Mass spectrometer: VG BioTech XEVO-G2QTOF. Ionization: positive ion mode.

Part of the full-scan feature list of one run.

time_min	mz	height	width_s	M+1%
11.10	611.338	1.4e2	6	-
11.10	353.199	1.3e2	7	-
11.11	136.019	2.3e2	8	-
11.11	204.135	1.1e2	9	-
11.13	60.045	1.2e2	7	-
11.13	347.176	1.1e2	5	-
11.14	282.220	4.0e2	5	-
11.14	622.290	3.4e2	7	-
11.14	349.175	2.5e2	4	-
11.14	503.330	1.9e2	4	-
11.14	425.161	1.8e2	5	-
11.14	335.209	1.7e2	4	-
11.14	103.956	1.6e2	19	-
11.14	525.233	1.4e2	5	-
11.14	88.075	1.2e2	14	-
11.14	137.132	1.2e2	13	-
11.15	207.161	4.1e2	9	-
11.15	354.408	2.5e2	10	-
11.15	392.290	1.8e2	5	-
11.15	171.135	1.4e2	6	-
11.15	236.182	1.3e2	8	-
11.15	169.086	1.3e2	5	-
11.18	100.078	1.8e2	23	-
11.20	235.179	3.9e2	13	-
11.20	289.145	2.2e2	6	-
11.21	501.101	1.7e2	4	-
11.22	525.222	2.1e2	3	-
11.22	592.280	1.9e2	6	-
11.22	241.160	1.6e2	8	-
11.22	347.182	1.5e2	5	-
11.22	295.228	1.4e2	9	-
11.22	226.178	1.4e2	12	-
11.22	469.260	1.2e2	6	-
11.23	251.185	3.1e2	8	-
11.23	170.093	2.0e2	9	-
11.23	540.446	1.3e2	4	-
11.23	198.144	1.3e2	3	-
11.23	136.017	1.2e2	9	-
11.23	413.178	1.2e2	4	-
11.24	565.150	3.2e2	11	-
11.24	191.962	2.4e2	3	-
11.24	293.208	1.9e2	6	-
11.24	189.960	1.8e2	3	-
11.24	254.150	1.8e2	5	-
11.24	621.258	1.2e2	3	-
11.25	391.298	1.6e2	8	-
11.25	391.346	1.5e2	2	-
11.26	245.114	3.9e2	10	-
11.26	367.183	3.2e2	11	-
11.26	184.983	2.2e2	10	-
11.26	391.274	1.4e2	6	-
11.26	200.172	1.2e2	5	-
11.27	254.154	3.0e2	17	-
11.28	525.228	2.6e2	5	-
11.28	565.158	2.3e2	5	-
11.28	270.282	1.4e2	8	-
11.32	284.290	1.8e2	6	-
11.32	423.295	1.1e2	6	-
11.33	187.124	2.2e2	4	-
11.33	635.416	1.3e2	4	-
11.33	347.178	1.2e2	4	-
11.34	70.065	1.7e2	5	-
11.34	184.986	1.7e2	7	-
11.34	241.160	1.4e2	2	-
11.35	565.141	3.8e2	5	-
11.35	335.195	3.5e2	5	-
11.35	130.159	3.2e2	7	-
11.35	353.208	1.9e2	11	-
11.35	567.157	1.8e2	6	-
11.35	566.152	1.6e2	4	-
11.35	409.153	1.4e2	3	-
11.36	351.187	3.3e2	8	-
11.36	525.221	3.1e2	9	-
11.36	409.170	1.9e2	6	-
11.36	297.243	1.9e2	7	-
11.36	153.127	1.3e2	8	-
11.37	251.187	2.2e2	3	-
11.37	207.161	2.1e2	20	-
11.37	279.232	1.7e2	6	-
11.37	569.369	1.7e2	7	-
11.37	347.183	1.1e2	3	-
11.37	191.961	1.1e2	4	-
11.37	349.186	3.6e2	8	-
11.37	236.139	3.2e2	3	-
11.37	130.156	2.9e2	11	-
11.37	187.129	2.5e2	3	-
11.37	233.078	2.0e2	6	-
11.37	235.136	1.9e2	5	-
11.37	251.182	1.2e2	8	-
11.37	631.108	1.2e2	5	-
11.38	171.143	2.1e2	6	-
11.38	365.164	2.0e2	2	-
11.38	231.100	2.0e2	5	-
11.38	235.185	1.7e2	6	-
11.38	158.117	1.7e2	6	-
11.38	132.137	1.4e2	8	-
11.39	349.173	3.3e2	21	-
11.39	351.192	2.7e2	12	-
11.39	339.342	2.5e2	6	-
11.39	184.132	2.1e2	2	-
11.39	112.086	1.3e2	25	-
11.40	171.153	3.4e2	6	-
11.40	645.260	1.8e2	5	-
11.41	236.963	2.3e2	12	-
11.41	425.154	1.9e2	11	-
11.41	281.246	1.4e2	12	-
11.45	565.150	3.1e2	9	-
11.45	198.146	2.4e2	4	-
11.45	129.066	1.7e2	5	-
11.45	136.020	1.4e2	5	-
11.46	102.074	1.8e2	29	-
11.46	631.121	1.7e2	8	-
11.46	399.190	1.7e2	8	-
11.46	365.169	1.4e2	6	-
11.46	379.155	1.3e2	3	-
11.46	129.112	1.1e2	9	-
11.46	409.158	1.1e2	7	-
11.47	235.180	2.4e2	15	-
11.47	354.411	1.6e2	11	-
11.47	610.190	1.3e2	10	-
11.48	167.034	2.6e2	4	-
11.48	431.240	2.5e2	5	-
11.48	985.648	2.3e2	5	-
11.48	393.291	1.2e2	3	-
11.50	436.345	2.3e2	3	-
11.50	534.309	1.8e2	4	-
11.51	236.143	2.9e2	7	-
11.51	354.405	2.5e2	8	-
11.51	363.147	1.3e2	12	-
11.52	392.281	3.4e2	7	-
11.52	158.119	1.6e2	3	-
11.52	182.185	1.2e2	5	-
11.53	855.555	1.9e2	7	-
11.53	468.278	1.8e2	8	74
11.53	513.316	1.6e2	3	-
11.53	512.815	1.4e2	8	-
11.53	986.649	1.3e2	9	-
11.54	534.320	3.6e2	8	-
11.54	490.294	3.2e2	11	59
11.54	365.177	2.4e2	9	-
11.54	855.572	2.3e2	9	-
11.54	491.294	2.2e2	7	-
11.55	349.181	3.7e2	10	28
11.55	941.641	2.2e2	7	-
11.55	512.803	2.1e2	9	-
11.55	479.834	2.0e2	4	-
11.55	634.424	1.6e2	4	-
11.55	347.184	1.4e2	11	-
11.58	231.100	2.4e2	5	-
11.58	409.155	2.0e2	4	-
11.59	744.582	2.0e2	5	-
11.59	282.295	1.4e2	4	-
11.59	275.123	1.3e2	7	-
11.59	480.326	1.3e2	9	-
11.60	854.578	4.0e2	8	39
11.60	700.563	3.5e2	6	-
11.60	568.477	3.4e2	4	-
11.60	612.510	3.1e2	5	-
11.60	136.023	2.4e2	7	-
11.60	656.519	2.2e2	6	-
11.60	251.184	2.0e2	2	-
11.60	613.503	1.9e2	4	-
11.61	143.126	3.8e2	5	-
11.61	413.297	3.6e2	5	-
11.61	854.564	3.0e2	5	-
11.61	634.436	2.6e2	5	-
11.61	568.486	2.6e2	5	-
11.61	524.450	2.4e2	3	-
11.61	363.159	2.2e2	7	-
11.61	132.139	1.8e2	4	-
11.61	607.289	1.5e2	9	-
11.61	591.420	1.4e2	5	-
11.61	634.455	1.4e2	6	-
11.61	723.508	1.4e2	3	-
11.62	589.424	3.8e2	5	-
11.62	546.392	3.3e2	5	-
11.62	233.079	2.2e2	9	-
11.62	143.121	1.8e2	6	-
11.63	391.293	1.6e2	3	-
11.63	503.363	1.4e2	6	-
11.63	111.092	1.1e2	6	-
11.63	458.335	1.1e2	5	-
11.63	546.379	1.8e2	9	-
11.63	198.147	1.5e2	11	-
11.63	512.315	1.5e2	6	-
11.64	457.339	3.0e2	3	-
11.64	409.159	1.9e2	3	-
11.64	502.354	1.6e2	5	-
11.64	854.550	1.4e2	4	-
11.64	231.107	1.2e2	8	-
11.65	722.507	2.8e2	4	-
11.65	236.148	2.0e2	10	-
11.65	480.422	1.5e2	4	-
11.65	122.924	1.4e2	10	-
11.66	765.499	3.5e2	4	-
11.66	234.962	3.0e2	13	-
11.66	351.183	2.6e2	4	-
11.66	236.962	2.1e2	11	-
11.66	809.557	1.9e2	6	-
11.66	129.067	1.8e2	2	-
